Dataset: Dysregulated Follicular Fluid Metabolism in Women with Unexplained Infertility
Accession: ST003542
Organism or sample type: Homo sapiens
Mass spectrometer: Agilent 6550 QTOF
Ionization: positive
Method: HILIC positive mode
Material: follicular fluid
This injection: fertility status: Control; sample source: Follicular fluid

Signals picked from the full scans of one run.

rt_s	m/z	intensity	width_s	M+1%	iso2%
394	396.2648	4.8e3	24	-	-
394	535.3224	4.4e3	24	-	-
394	356.2730	4.3e3	34	-	-
394	372.2091	4.2e3	13	-	-
394	503.2583	3.5e3	13	-	-
394	380.2573	3.4e3	15	-	-
394	366.2559	3.3e3	24	-	-
394	463.3002	3.2e3	67	-	-
398	435.2326	1.1e4	24	-	-
398	388.1472	1.1e4	21	-	-
398	409.2077	1.1e4	17	-	-
398	459.1840	1.1e4	17	-	-
398	461.1999	1.1e4	17	-	-
398	535.2857	1.0e4	29	-	-
398	468.2449	9.8e3	21	-	-
398	575.2800	9.8e3	17	-	-
398	561.2989	9.1e3	21	-	-
398	411.2268	8.8e3	24	-	-
398	587.2783	8.5e3	17	-	-
398	437.2499	7.7e3	24	-	-
398	479.2932	7.4e3	70	-	-
398	521.3059	7.2e3	21	-	-
398	296.1668	6.9e3	21	-	-
398	352.2206	6.7e3	29	-	-
398	473.1993	6.7e3	13	-	-
398	245.1836	6.2e3	13	-	-
398	236.1466	6.1e3	13	-	-
398	574.3288	6.0e3	34	-	-
398	480.2447	5.7e3	21	-	-
398	606.3230	5.5e3	21	-	-
398	392.1214	5.2e3	13	-	-
398	420.2603	5.2e3	40	-	-
398	539.2817	5.1e3	17	-	-
398	530.2211	5.0e3	13	-	-
398	417.1751	5.0e3	17	-	-
398	317.1114	4.6e3	21	-	-
398	503.2955	4.4e3	21	-	-
398	475.1801	4.2e3	13	-	-
398	553.3031	3.9e3	21	-	-
398	327.2074	3.0e3	17	-	-
